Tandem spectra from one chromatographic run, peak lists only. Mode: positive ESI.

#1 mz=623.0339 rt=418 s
331.956 9 / 393.971 19 / 413.980 10 / 455.989 16 / 475.997 11 / 477.988 29 / 540.008 80 / 558.017 21 / 621.399 14 / 623.031 100

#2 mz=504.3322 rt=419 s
220.076 6 / 240.100 6 / 289.182 8 / 443.253 13 / 461.266 44 / 462.266 11 / 501.326 8 / 502.317 5 / 504.330 100

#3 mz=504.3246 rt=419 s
379.161 6 / 397.229 7 / 443.253 12 / 461.039 6 / 461.202 6 / 461.263 85 / 462.270 22 / 501.815 7 / 502.321 6 / 504.321 100

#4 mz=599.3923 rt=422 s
226.955 6 / 240.774 5 / 313.157 23 / 596.367 5 / 596.877 7 / 599.387 100

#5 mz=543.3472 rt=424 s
86.098 5 / 104.109 60 / 105.112 4 / 341.309 5 / 487.281 100 / 488.284 16 / 506.362 5 / 513.808 5 / 514.310 5 / 543.344 22

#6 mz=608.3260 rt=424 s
104.109 100 / 105.112 7 / 236.984 6 / 447.216 8 / 487.280 28 / 488.287 17 / 503.250 12 / 506.295 10 / 562.320 16 / 608.322 23

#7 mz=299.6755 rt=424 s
86.098 30 / 104.109 50 / 112.993 71 / 136.932 24 / 154.943 24 / 162.947 39 / 180.959 20 / 184.076 100 / 192.960 18 / 240.101 22

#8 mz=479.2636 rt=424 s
104.108 6 / 342.616 3 / 479.262 100

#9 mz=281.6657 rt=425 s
86.098 19 / 104.109 64 / 112.993 49 / 125.001 24 / 136.935 18 / 162.949 28 / 180.959 23 / 184.075 100 / 192.959 20 / 210.971 19

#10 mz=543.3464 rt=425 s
86.098 5 / 104.109 62 / 146.985 5 / 341.310 7 / 343.662 3 / 487.281 100 / 488.284 18 / 506.360 7 / 513.810 2 / 543.344 11

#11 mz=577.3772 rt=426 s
104.108 5 / 172.077 5 / 401.333 4 / 453.876 4 / 574.361 4 / 577.375 100

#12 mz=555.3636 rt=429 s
147.100 5 / 334.978 8 / 541.368 5 / 552.350 6 / 555.362 100

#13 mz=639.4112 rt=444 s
89.063 1 / 639.406 100

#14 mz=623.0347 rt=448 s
184.076 15 / 331.957 10 / 393.973 16 / 455.988 8 / 475.995 13 / 477.990 26 / 540.007 77 / 541.010 9 / 558.019 23 / 623.033 100

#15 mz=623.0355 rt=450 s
331.954 8 / 393.971 15 / 415.975 13 / 455.989 15 / 475.990 11 / 477.991 31 / 540.007 76 / 541.008 12 / 558.016 21 / 623.032 100

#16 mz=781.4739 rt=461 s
89.059 3 / 177.113 4 / 184.076 100 / 185.079 5 / 551.496 3 / 779.571 4 / 781.471 52

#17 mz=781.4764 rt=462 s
184.075 100 / 185.080 6 / 288.935 3 / 657.921 3 / 718.439 3 / 779.472 3 / 781.473 50

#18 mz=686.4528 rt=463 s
184.076 100 / 251.128 5 / 686.452 20

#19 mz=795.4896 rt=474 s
86.100 6 / 184.075 100 / 452.835 5 / 795.483 18

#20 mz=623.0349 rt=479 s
331.955 11 / 393.971 15 / 413.978 16 / 415.972 12 / 455.991 15 / 475.993 16 / 477.993 26 / 540.005 87 / 558.016 23 / 623.033 100

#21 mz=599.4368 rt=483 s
184.075 3 / 297.137 3 / 319.196 72 / 320.198 21 / 337.207 100 / 338.212 26 / 339.214 5 / 355.225 5 / 419.317 3 / 597.325 2

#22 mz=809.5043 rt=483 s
184.075 100 / 185.077 2 / 626.586 2 / 809.501 63

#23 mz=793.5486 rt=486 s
89.062 6 / 146.982 5 / 184.075 100 / 185.079 17 / 542.492 6 / 666.483 20 / 667.478 7 / 725.554 31 / 726.557 16 / 789.611 6

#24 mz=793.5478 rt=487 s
133.088 4 / 184.075 100 / 185.079 14 / 186.077 7 / 542.494 15 / 666.482 34 / 667.500 12 / 725.551 32 / 726.552 19 / 789.606 7

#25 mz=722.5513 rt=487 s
133.088 4 / 184.076 22 / 542.490 18 / 543.501 6 / 583.502 4 / 666.483 100 / 667.487 36 / 668.491 4 / 720.588 3 / 722.556 7

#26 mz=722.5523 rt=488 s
86.098 7 / 133.087 3 / 184.074 11 / 542.490 19 / 543.490 9 / 666.483 100 / 667.485 32 / 668.491 4 / 720.584 5 / 722.547 8

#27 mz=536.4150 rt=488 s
200.955 15 / 371.265 100 / 371.767 15 / 373.264 16 / 497.270 17 / 533.387 27

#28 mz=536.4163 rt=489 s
339.254 23 / 340.251 30 / 362.268 22 / 371.266 100 / 371.771 44 / 372.271 26 / 372.766 27 / 380.269 34 / 511.331 17

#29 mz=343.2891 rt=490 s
79.057 4 / 82.069 6 / 86.098 5 / 125.002 15 / 184.075 100 / 185.080 10 / 186.079 4 / 264.270 63 / 265.275 17 / 341.167 4

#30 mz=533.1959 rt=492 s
136.023 5 / 161.099 40 / 162.101 6 / 175.113 27 / 176.118 5 / 231.177 100 / 232.180 21 / 339.252 14 / 382.187 46 / 383.189 15

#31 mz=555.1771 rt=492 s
404.168 100 / 405.165 24 / 406.169 5 / 552.295 6 / 552.628 6 / 555.173 62

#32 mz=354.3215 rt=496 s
82.066 6 / 86.098 13 / 96.083 3 / 125.002 21 / 184.076 100 / 185.078 7 / 236.240 6 / 256.269 4 / 264.270 40 / 265.280 5

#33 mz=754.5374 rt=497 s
86.099 5 / 89.061 8 / 184.076 100 / 542.498 7 / 543.488 6 / 666.482 14 / 667.499 9 / 725.555 20 / 726.563 10 / 752.524 7

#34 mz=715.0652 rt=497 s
133.088 5 / 147.103 5 / 184.076 100 / 226.953 5 / 666.483 15 / 667.500 6 / 703.573 42 / 704.573 12 / 705.568 5 / 712.481 5

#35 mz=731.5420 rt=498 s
86.098 5 / 89.061 5 / 184.076 100 / 185.078 8 / 667.485 3 / 668.489 6 / 727.568 8 / 728.560 11 / 729.580 4 / 731.540 24

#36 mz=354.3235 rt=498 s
71.076 6 / 82.067 16 / 86.099 21 / 98.988 7 / 125.002 48 / 184.076 100 / 185.081 8 / 256.267 6 / 264.271 50 / 265.275 12

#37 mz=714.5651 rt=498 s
89.062 16 / 103.075 6 / 147.101 7 / 184.076 100 / 223.147 6 / 381.188 7 / 463.332 7 / 666.484 16 / 703.574 44 / 704.577 19

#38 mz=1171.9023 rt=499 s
309.194 5 / 536.503 6 / 666.484 6 / 725.556 100 / 726.560 48 / 727.580 12 / 835.659 7

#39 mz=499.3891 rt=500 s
180.959 9 / 264.271 9 / 362.260 19 / 362.764 16 / 371.265 100 / 371.768 53 / 372.265 8 / 380.270 26 / 497.242 10 / 497.272 9

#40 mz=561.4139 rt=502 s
301.216 5 / 559.411 9 / 561.412 100

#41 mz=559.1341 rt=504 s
225.042 7 / 339.255 6 / 371.278 6 / 559.129 100

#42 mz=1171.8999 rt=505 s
104.108 7 / 184.074 11 / 666.497 7 / 703.569 12 / 704.586 8 / 725.558 100 / 726.558 44 / 727.562 12 / 838.713 6 / 955.732 6

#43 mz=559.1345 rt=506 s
142.084 2 / 269.000 3 / 281.177 3 / 282.047 2 / 300.070 2 / 339.255 4 / 358.067 2 / 557.337 2 / 557.386 5 / 559.132 100

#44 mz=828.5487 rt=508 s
133.088 5 / 146.984 7 / 184.075 100 / 305.981 12 / 327.241 5 / 645.489 14 / 769.467 9 / 770.478 5 / 826.483 5 / 828.557 15

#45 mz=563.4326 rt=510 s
97.103 5 / 147.117 3 / 247.165 12 / 265.251 6 / 339.253 100 / 340.257 15 / 502.332 4 / 560.129 6 / 561.123 7 / 563.425 18

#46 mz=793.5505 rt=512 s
184.074 100 / 185.078 12 / 186.081 6 / 542.488 3 / 666.479 9 / 725.561 12 / 726.551 2 / 727.548 3 / 789.627 4

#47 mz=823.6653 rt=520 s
184.075 100 / 305.981 8 / 568.512 7 / 645.477 13 / 751.565 6 / 764.591 9 / 765.596 10 / 769.476 25 / 770.483 7 / 823.664 17

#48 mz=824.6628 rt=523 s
146.982 10 / 184.076 100 / 305.982 9 / 640.598 7 / 645.488 16 / 764.594 10 / 765.612 6 / 769.467 12 / 821.657 6 / 824.668 8

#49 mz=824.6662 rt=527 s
146.987 6 / 184.076 100 / 645.484 8 / 751.573 5 / 764.587 4 / 765.601 4 / 768.493 3 / 769.474 13 / 821.652 5 / 824.662 6

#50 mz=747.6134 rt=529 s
133.089 11 / 164.007 8 / 184.075 100 / 185.077 8 / 568.509 40 / 609.522 22 / 692.498 47 / 693.507 19 / 703.465 25 / 704.478 12

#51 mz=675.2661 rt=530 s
133.091 7 / 184.077 20 / 185.073 5 / 235.089 5 / 287.169 4 / 407.140 16 / 408.145 6 / 409.140 5 / 458.260 4 / 675.264 100

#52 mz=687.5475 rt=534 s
89.060 4 / 124.999 3 / 133.089 6 / 184.075 100 / 185.080 4 / 331.103 12 / 353.083 4 / 359.728 4 / 651.219 14 / 652.218 3

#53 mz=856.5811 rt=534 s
184.074 100 / 305.980 10 / 381.043 9 / 508.809 8 / 665.405 8 / 673.197 8 / 674.203 8 / 725.551 15 / 794.501 7 / 854.544 11

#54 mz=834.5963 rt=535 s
184.075 100 / 236.239 30 / 264.270 20 / 474.471 26 / 492.478 78 / 493.480 41 / 776.600 20 / 777.600 18 / 778.605 15 / 816.583 16

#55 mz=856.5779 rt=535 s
145.124 6 / 184.076 61 / 209.126 12 / 283.019 12 / 284.003 8 / 794.520 7 / 795.490 7 / 802.527 13 / 854.535 10 / 856.576 100

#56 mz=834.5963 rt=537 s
184.074 100 / 185.080 6 / 236.238 6 / 492.478 15 / 493.471 5 / 652.612 5 / 776.593 10 / 777.590 5 / 778.612 8 / 832.569 5

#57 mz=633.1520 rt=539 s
213.109 2 / 223.063 4 / 263.772 2 / 285.011 1 / 299.065 4 / 341.018 2 / 357.068 4 / 358.071 2 / 631.500 2 / 633.148 100

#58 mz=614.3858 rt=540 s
138.058 72 / 168.068 31 / 264.272 45 / 355.069 100 / 356.068 47 / 357.068 31 / 371.103 40 / 372.103 27 / 429.093 26 / 520.502 29

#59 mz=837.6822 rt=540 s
184.075 100 / 185.078 9 / 654.620 8 / 776.588 22 / 777.601 10 / 778.541 7 / 778.602 9 / 779.543 8 / 835.664 23 / 837.682 16

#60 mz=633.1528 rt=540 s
123.045 1 / 138.057 1 / 184.074 1 / 223.063 3 / 283.050 1 / 301.059 1 / 355.069 5 / 356.070 3 / 357.070 5 / 633.149 100

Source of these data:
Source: Homo sapiens
Mass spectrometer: maXis
Sample: material: blood serum; clinical group: inflammatory bowel disease
Study: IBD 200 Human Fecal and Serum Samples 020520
